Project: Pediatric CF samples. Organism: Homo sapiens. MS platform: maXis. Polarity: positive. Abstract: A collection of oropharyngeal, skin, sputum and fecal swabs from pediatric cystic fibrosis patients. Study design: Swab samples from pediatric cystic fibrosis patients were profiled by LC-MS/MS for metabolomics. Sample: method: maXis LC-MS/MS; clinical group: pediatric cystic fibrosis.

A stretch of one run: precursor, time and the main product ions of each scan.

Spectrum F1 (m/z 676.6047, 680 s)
(209.118,2), (249.142,2), (279.155,2), (283.260,100), (284.261,16), (307.263,4),
(319.182,2), (325.266,2), (337.100,29), (338.103,2), (361.234,2), (365.134,73),
(366.137,8), (389.226,2), (391.244,10), (393.293,2), (673.505,9), (674.492,3)

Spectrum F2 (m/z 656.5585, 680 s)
(115.071,5), (121.062,5), (135.113,12), (149.128,6), (173.129,6), (247.240,25),
(248.245,8), (265.253,23), (309.276,100), (310.280,26), (311.289,17), (312.295,6),
(337.095,5), (338.106,5), (345.207,12), (371.226,5), (653.516,9), (654.488,6)

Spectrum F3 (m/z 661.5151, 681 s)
(111.112,4), (133.081,4), (191.143,4), (227.196,86), (228.199,13), (255.226,4),
(265.256,7), (283.258,6), (309.278,87), (310.280,17), (311.281,6), (319.186,6),
(333.274,10), (351.227,27), (375.211,8), (658.519,4), (659.490,19), (661.515,100)

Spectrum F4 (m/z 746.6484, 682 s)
(129.088,6), (133.081,7), (173.122,4), (249.112,6), (293.141,4), (309.278,100),
(310.280,23), (380.246,4), (447.286,4), (505.336,3), (525.344,4), (545.370,3),
(680.473,3), (743.559,7), (744.541,6), (744.589,3), (744.847,7), (746.651,7)

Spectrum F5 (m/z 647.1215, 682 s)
(117.088,19), (157.119,15), (175.130,23), (186.122,16), (215.139,13), (233.174,25),
(291.213,17), (337.103,100), (380.239,9), (389.250,20), (447.292,38), (496.324,10),
(505.332,19), (525.349,14), (563.375,26), (621.418,20), (645.472,22), (645.509,19)

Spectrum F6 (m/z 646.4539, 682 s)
(115.070,27), (117.087,66), (157.119,46), (175.129,63), (186.121,38), (215.142,27),
(233.172,99), (313.201,25), (337.100,28), (389.250,62), (447.289,100), (467.304,25),
(505.332,62), (506.340,37), (563.377,83), (564.378,24), (621.416,49), (643.488,57)

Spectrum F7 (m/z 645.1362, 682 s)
(115.071,35), (117.087,64), (157.118,51), (175.128,67), (215.135,31), (215.161,30),
(233.171,100), (291.215,43), (389.253,61), (438.291,44), (447.292,91), (448.293,33),
(505.339,78), (506.336,47), (563.372,92), (621.416,94), (642.482,37), (643.477,60)

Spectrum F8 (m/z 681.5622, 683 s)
(167.101,3), (183.099,4), (209.114,4), (267.164,4), (283.262,4), (297.168,4),
(337.103,46), (338.104,8), (361.239,11), (362.240,4), (365.133,100), (366.138,24),
(399.214,3), (401.229,17), (678.540,3), (679.505,4), (679.547,12), (681.564,67)

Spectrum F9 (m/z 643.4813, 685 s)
(115.071,27), (117.086,68), (157.117,32), (175.129,100), (186.122,27), (195.144,15),
(215.152,16), (233.172,52), (291.214,39), (389.246,31), (447.293,58), (505.331,54),
(506.334,18), (563.374,36), (621.418,38), (641.471,22), (641.543,22), (643.491,34)

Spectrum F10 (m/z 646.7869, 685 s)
(117.087,87), (157.119,31), (175.130,70), (215.143,29), (233.172,66), (291.213,27),
(313.196,27), (337.102,100), (389.251,79), (409.270,28), (438.291,26), (447.291,65),
(467.309,30), (503.315,33), (505.333,58), (506.339,26), (563.377,73), (621.416,76)

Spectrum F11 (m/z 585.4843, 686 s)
(97.094,3), (109.095,3), (265.248,3), (283.260,17), (299.161,23), (299.264,2),
(301.205,4), (303.191,9), (303.225,9), (305.246,9), (306.241,3), (327.230,5),
(328.229,3), (331.221,3), (582.483,5), (583.433,10), (583.463,12), (585.484,100)

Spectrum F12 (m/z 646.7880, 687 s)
(117.087,71), (157.118,22), (175.131,76), (186.120,31), (233.173,68), (291.212,29),
(337.103,67), (380.249,22), (389.250,77), (409.268,23), (409.767,24), (438.290,25),
(447.291,100), (467.307,27), (505.331,76), (563.376,51), (564.381,26), (621.418,76)

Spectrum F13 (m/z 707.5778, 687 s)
(125.094,3), (133.092,3), (145.101,3), (183.110,3), (226.960,3), (227.198,24),
(233.073,3), (279.158,3), (309.272,5), (310.280,8), (311.292,5), (365.133,71),
(366.140,11), (367.139,4), (641.462,3), (704.516,5), (705.536,5), (707.579,100)

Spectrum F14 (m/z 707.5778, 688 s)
(108.088,3), (227.197,12), (267.152,3), (281.242,3), (309.273,5), (310.281,6),
(311.286,3), (341.208,3), (343.229,3), (361.231,3), (365.134,44), (366.132,6),
(397.272,3), (427.203,3), (704.508,4), (705.528,9), (705.939,4), (707.577,100)

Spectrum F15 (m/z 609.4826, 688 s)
(81.066,3), (101.056,4), (135.113,4), (173.125,3), (205.182,4), (247.164,5),
(250.259,4), (299.160,3), (307.191,4), (327.189,10), (327.225,100), (328.230,17),
(329.220,8), (353.246,5), (525.429,4), (606.507,4), (607.463,8), (609.474,17)

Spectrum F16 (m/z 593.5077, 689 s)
(107.078,6), (109.099,7), (145.050,6), (181.088,5), (243.209,7), (277.133,11),
(279.227,7), (287.262,5), (295.199,8), (311.199,9), (312.204,11), (573.440,6),
(590.440,8), (590.500,17), (591.460,13), (591.494,22), (591.544,6), (593.508,100)

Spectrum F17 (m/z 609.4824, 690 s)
(93.066,3), (133.097,5), (135.108,3), (195.096,3), (236.231,4), (247.241,5),
(264.271,10), (299.157,3), (310.313,3), (321.246,4), (324.260,6), (327.225,100),
(328.228,19), (606.510,12), (607.421,4), (607.466,7), (607.518,5), (609.484,35)

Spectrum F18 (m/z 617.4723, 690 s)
(105.106,11), (107.080,15), (135.111,13), (227.197,94), (228.199,16), (260.165,12),
(284.291,22), (285.296,15), (303.150,13), (307.185,15), (309.276,53), (310.284,16),
(319.186,100), (320.180,15), (471.381,11), (596.546,14), (615.524,55), (617.477,60)

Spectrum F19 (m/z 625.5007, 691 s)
(123.116,6), (161.128,6), (167.104,14), (183.097,5), (184.100,4), (195.097,15),
(196.103,9), (211.090,6), (237.218,4), (295.186,7), (315.155,7), (317.172,67),
(343.221,8), (345.240,8), (412.369,4), (622.460,5), (623.509,13), (625.495,100)

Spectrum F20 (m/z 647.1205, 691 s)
(115.071,19), (117.084,23), (175.128,45), (186.119,33), (291.211,27), (337.103,25),
(389.249,35), (447.294,27), (467.303,20), (503.318,15), (505.334,21), (563.370,43),
(583.466,15), (609.479,20), (621.414,21), (643.493,20), (644.487,27), (645.496,100)

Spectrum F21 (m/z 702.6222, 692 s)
(95.043,3), (111.079,4), (153.093,4), (217.115,5), (289.136,4), (309.276,100),
(310.284,31), (311.282,5), (317.253,3), (411.350,3), (414.305,5), (417.297,5),
(419.244,3), (443.357,8), (699.478,3), (699.549,7), (700.511,5), (700.554,4)

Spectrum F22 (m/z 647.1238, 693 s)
(99.076,27), (115.071,29), (117.087,37), (157.121,29), (175.130,44), (186.120,42),
(233.171,40), (255.152,27), (302.205,33), (337.102,62), (371.232,27), (389.255,55),
(447.299,31), (505.327,51), (563.372,55), (621.417,31), (644.488,30), (645.484,100)

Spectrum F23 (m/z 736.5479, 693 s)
(175.130,5), (209.111,6), (211.214,5), (215.139,5), (226.166,6), (265.254,6),
(267.150,5), (283.259,21), (284.260,6), (301.056,5), (414.288,7), (419.264,7),
(453.291,7), (455.318,6), (661.509,5), (733.523,16), (734.496,7), (736.552,100)

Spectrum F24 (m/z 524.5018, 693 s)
(99.039,5), (106.071,8), (123.115,6), (133.103,5), (149.091,6), (151.103,7),
(157.097,5), (166.090,6), (175.111,7), (177.122,7), (202.850,7), (236.234,5),
(252.264,22), (264.265,100), (265.271,37), (278.284,23), (282.278,14), (285.264,6)

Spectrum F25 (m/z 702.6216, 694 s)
(107.091,3), (193.112,3), (239.145,5), (249.144,3), (283.330,3), (301.177,4),
(309.278,100), (310.279,33), (311.282,3), (365.132,5), (365.161,3), (387.252,3),
(414.292,5), (419.234,5), (421.356,4), (699.494,4), (699.547,4), (700.534,4)

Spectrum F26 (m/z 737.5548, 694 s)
(115.076,9), (149.092,12), (158.101,10), (167.102,13), (185.113,9), (207.130,10),
(213.173,9), (283.269,14), (305.238,12), (327.230,10), (411.348,13), (454.290,11),
(455.280,9), (662.506,15), (735.144,10), (735.543,12), (735.578,11), (737.553,100)

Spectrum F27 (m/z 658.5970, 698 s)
(119.079,3), (123.111,2), (135.111,6), (149.131,3), (163.148,2), (167.140,3),
(196.119,3), (247.239,7), (265.250,5), (266.265,2), (309.277,100), (310.280,19),
(311.291,6), (345.202,4), (351.226,4), (403.246,2), (655.482,2), (658.600,3)

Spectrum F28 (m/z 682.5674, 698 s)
(151.105,11), (163.144,9), (207.140,7), (267.158,8), (337.101,42), (338.107,18),
(343.223,7), (345.195,8), (361.239,14), (365.137,82), (366.139,46), (367.136,11),
(401.226,44), (402.237,12), (501.387,7), (679.539,22), (680.586,15), (682.566,100)

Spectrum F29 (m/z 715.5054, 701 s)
(162.134,8), (165.087,9), (167.099,10), (202.115,14), (289.134,10), (326.142,10),
(327.223,8), (401.223,16), (403.237,8), (404.248,13), (417.219,16), (429.259,41),
(592.436,8), (593.438,12), (711.537,8), (713.484,14), (713.537,38), (715.505,100)

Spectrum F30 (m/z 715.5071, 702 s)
(177.093,10), (243.144,8), (289.152,25), (290.158,6), (325.207,6), (326.128,6),
(387.241,6), (402.233,6), (403.245,14), (428.194,5), (429.254,15), (430.260,7),
(449.206,8), (592.432,7), (593.445,7), (712.547,7), (713.532,27), (715.505,100)

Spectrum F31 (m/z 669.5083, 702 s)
(175.124,10), (235.137,10), (311.188,9), (325.204,11), (361.223,9), (365.133,28),
(385.232,100), (386.240,11), (387.251,10), (389.247,12), (410.265,9), (505.335,8),
(609.480,8), (666.573,10), (667.113,15), (667.457,25), (667.780,20), (669.509,36)

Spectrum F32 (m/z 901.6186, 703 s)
(188.098,5), (337.102,100), (337.161,5), (338.108,14), (339.105,8), (365.133,65),
(366.136,9), (559.473,7), (584.464,5), (585.472,6), (586.480,5), (587.496,9),
(588.505,8), (898.616,6), (898.683,6), (899.624,5), (899.685,10), (901.613,5)

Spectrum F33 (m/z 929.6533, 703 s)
(255.221,4), (309.279,9), (323.263,9), (337.104,5), (359.185,5), (365.134,100),
(365.191,4), (366.140,20), (367.140,5), (585.477,7), (586.479,4), (587.508,5),
(588.485,4), (611.491,5), (926.563,4), (927.080,4), (927.648,12), (929.656,20)

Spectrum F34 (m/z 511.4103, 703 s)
(93.064,5), (150.129,5), (151.072,7), (153.082,6), (162.124,4), (181.123,5),
(223.241,5), (227.136,100), (228.140,10), (237.106,5), (238.246,5), (243.136,4),
(254.277,6), (265.246,9), (284.292,11), (370.368,4), (411.342,5), (511.412,39)

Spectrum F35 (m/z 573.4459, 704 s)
(105.065,9), (161.092,12), (179.139,10), (227.195,100), (228.205,9), (233.110,79),
(234.112,12), (261.139,36), (263.158,15), (268.257,10), (287.157,10), (289.175,11),
(291.192,83), (292.194,21), (337.109,9), (365.137,13), (441.363,11), (573.445,87)

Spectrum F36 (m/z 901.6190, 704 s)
(177.106,7), (337.103,100), (338.108,13), (365.135,45), (366.139,15), (513.388,6),
(557.420,6), (561.483,6), (585.478,8), (587.498,14), (588.494,7), (670.960,7),
(897.706,6), (898.635,6), (899.588,7), (899.652,14), (899.684,16), (900.055,7)

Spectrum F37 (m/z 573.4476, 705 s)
(133.097,8), (177.162,7), (227.196,100), (233.109,36), (234.121,7), (244.100,9),
(261.100,8), (261.144,26), (262.157,7), (263.157,38), (264.166,7), (283.257,7),
(291.190,43), (292.189,9), (337.099,22), (365.133,12), (571.578,7), (573.450,57)

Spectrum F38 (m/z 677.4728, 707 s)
(211.092,3), (227.195,4), (283.260,36), (284.261,6), (307.260,3), (327.227,23),
(328.224,3), (337.105,36), (338.105,5), (359.217,4), (365.135,100), (366.138,17),
(563.383,3), (609.481,23), (610.492,9), (611.493,4), (674.503,4), (675.516,16)

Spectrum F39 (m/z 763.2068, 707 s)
(183.099,25), (184.069,100), (233.173,30), (307.260,21), (309.281,34), (389.251,21),
(427.282,18), (438.283,20), (447.282,25), (467.306,23), (505.336,18), (525.348,20),
(554.371,26), (563.374,21), (622.430,18), (737.492,19), (760.560,19), (761.588,19)

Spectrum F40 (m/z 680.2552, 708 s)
(207.137,2), (283.259,9), (327.226,15), (328.215,2), (337.104,49), (338.106,11),
(365.135,100), (366.137,18), (367.137,3), (369.241,4), (393.273,3), (523.417,2),
(609.483,11), (610.503,2), (677.493,6), (677.548,5), (678.517,3), (678.557,2)

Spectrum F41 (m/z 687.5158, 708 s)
(153.118,13), (217.111,11), (227.160,11), (255.235,10), (265.159,11), (329.239,14),
(333.158,10), (353.257,11), (375.209,10), (375.254,13), (380.237,11), (401.231,40),
(403.245,100), (404.246,35), (667.455,11), (684.533,14), (685.498,57), (687.519,100)

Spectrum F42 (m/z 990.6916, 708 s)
(117.083,26), (157.113,12), (175.133,17), (215.142,19), (233.173,19), (244.161,28),
(302.198,13), (302.709,15), (447.305,16), (505.362,14), (679.469,16), (737.500,16),
(987.204,28), (987.699,100), (987.787,14), (988.211,48), (988.721,33), (990.689,86)

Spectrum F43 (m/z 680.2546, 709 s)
(207.141,4), (227.182,2), (283.261,10), (327.224,8), (328.228,3), (337.103,54),
(338.103,9), (365.134,100), (366.137,24), (367.138,4), (396.289,2), (577.394,2),
(609.480,12), (610.484,5), (611.506,3), (676.509,3), (677.450,2), (677.507,5)

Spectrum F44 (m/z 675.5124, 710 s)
(243.094,4), (283.259,36), (284.264,11), (307.269,7), (325.265,5), (327.225,35),
(337.103,39), (359.222,6), (365.135,100), (367.226,4), (389.237,12), (395.247,7),
(563.383,5), (609.481,35), (610.483,10), (611.494,6), (673.490,26), (675.513,43)

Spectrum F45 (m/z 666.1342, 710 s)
(117.087,12), (157.115,8), (175.128,17), (186.122,10), (215.143,9), (233.171,18),
(389.251,23), (447.291,16), (467.308,11), (467.807,11), (505.335,16), (563.373,14),
(621.422,17), (622.413,7), (662.519,16), (663.479,8), (663.548,100), (664.552,38)

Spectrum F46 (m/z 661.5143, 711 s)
(115.072,10), (117.088,15), (175.129,11), (235.137,10), (309.278,100), (310.282,34),
(351.223,14), (389.250,10), (447.286,10), (448.290,10), (467.313,14), (505.332,18),
(563.385,13), (564.380,7), (621.413,14), (622.425,7), (659.519,18), (661.510,36)

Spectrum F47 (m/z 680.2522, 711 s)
(277.138,3), (283.263,13), (284.269,3), (327.224,14), (328.232,2), (337.102,40),
(338.109,10), (365.133,100), (366.136,21), (369.246,3), (397.270,3), (399.229,3),
(609.483,9), (610.485,7), (611.502,7), (612.499,6), (677.510,3), (678.521,4)

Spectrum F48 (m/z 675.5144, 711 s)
(159.113,6), (175.111,4), (283.263,27), (284.267,7), (307.260,8), (327.225,46),
(328.230,8), (337.102,45), (365.134,100), (366.135,5), (367.227,6), (389.234,9),
(609.479,52), (610.488,7), (611.490,11), (672.540,7), (673.508,21), (675.518,42)

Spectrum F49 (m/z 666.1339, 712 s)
(117.087,31), (118.091,10), (157.118,19), (175.129,26), (193.139,11), (233.171,17),
(331.227,9), (363.252,18), (389.248,17), (438.284,13), (447.297,20), (467.303,9),
(505.335,20), (563.377,28), (621.426,11), (662.513,11), (663.549,100), (664.549,48)

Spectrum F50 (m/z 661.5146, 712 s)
(115.073,10), (117.087,32), (157.119,11), (175.129,22), (267.154,10), (291.217,11),
(309.276,100), (310.278,27), (351.225,17), (389.246,19), (447.291,39), (505.333,23),
(563.365,15), (621.419,30), (622.412,18), (658.542,11), (659.512,31), (661.512,46)

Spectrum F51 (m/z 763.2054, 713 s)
(115.074,33), (117.090,40), (175.129,35), (184.072,100), (186.120,21), (233.174,36),
(309.276,26), (380.244,21), (389.246,30), (445.299,33), (447.292,25), (563.382,29),
(621.416,29), (679.453,24), (737.501,44), (759.578,32), (760.586,55), (761.578,71)

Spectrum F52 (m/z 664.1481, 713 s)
(117.087,31), (157.120,50), (175.130,71), (186.119,51), (233.173,100), (267.155,40),
(273.185,25), (291.213,29), (363.252,27), (380.242,30), (389.247,42), (438.283,28),
(447.291,71), (505.332,53), (563.375,73), (621.418,40), (661.511,71), (662.518,70)

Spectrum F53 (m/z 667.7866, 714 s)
(117.088,48), (157.119,32), (175.130,55), (186.120,29), (233.170,41), (365.138,31),
(385.230,24), (389.251,23), (409.266,24), (447.290,52), (467.307,29), (505.333,67),
(563.372,42), (621.416,51), (622.421,24), (664.551,65), (665.561,43), (667.789,100)

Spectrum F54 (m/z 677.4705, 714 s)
(133.085,5), (277.143,3), (283.257,25), (284.263,3), (327.224,33), (328.226,5),
(337.102,47), (338.103,5), (365.087,5), (365.134,100), (366.139,15), (369.242,3),
(395.257,3), (609.485,28), (610.487,9), (611.495,7), (674.531,4), (675.514,10)

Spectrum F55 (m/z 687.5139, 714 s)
(100.106,11), (221.080,7), (223.127,8), (227.142,8), (311.190,8), (375.220,11),
(375.256,9), (377.231,10), (389.238,7), (401.229,50), (402.229,7), (403.241,100),
(404.251,15), (501.391,9), (684.501,10), (684.575,12), (685.527,32), (687.515,98)

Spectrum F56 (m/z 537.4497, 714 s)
(77.032,5), (109.076,5), (119.085,5), (121.107,5), (133.117,6), (135.111,9),
(137.094,6), (148.117,5), (149.119,5), (245.232,5), (256.263,11), (283.260,6),
(306.273,6), (337.108,6), (485.477,4), (520.509,7), (535.468,6), (537.450,100)

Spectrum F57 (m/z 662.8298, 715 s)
(117.087,100), (157.119,53), (175.128,45), (186.119,36), (233.174,75), (244.164,28),
(291.218,28), (309.277,38), (310.279,33), (389.251,39), (447.291,95), (496.328,34),
(505.329,30), (563.379,42), (564.372,26), (621.417,62), (622.412,25), (660.564,22)

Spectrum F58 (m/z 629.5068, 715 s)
(133.085,4), (147.115,7), (191.175,6), (224.066,4), (283.259,100), (284.264,12),
(317.168,7), (318.187,5), (319.186,96), (320.184,8), (329.199,5), (343.222,20),
(344.230,7), (345.239,8), (349.269,17), (350.262,5), (627.496,20), (629.507,37)

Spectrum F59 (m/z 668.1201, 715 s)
(117.087,35), (157.119,24), (175.129,40), (186.119,36), (233.172,37), (291.213,23),
(365.134,27), (380.246,35), (389.248,61), (438.287,29), (447.291,48), (467.308,55),
(496.332,23), (505.331,53), (563.375,46), (621.419,52), (664.556,36), (668.120,100)

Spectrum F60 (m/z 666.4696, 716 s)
(117.087,32), (157.116,22), (175.129,28), (186.120,21), (233.172,39), (291.215,23),
(331.210,15), (380.242,12), (389.245,22), (438.284,15), (447.290,29), (467.301,13),
(505.332,25), (506.335,17), (563.373,26), (621.413,16), (663.547,100), (664.556,51)
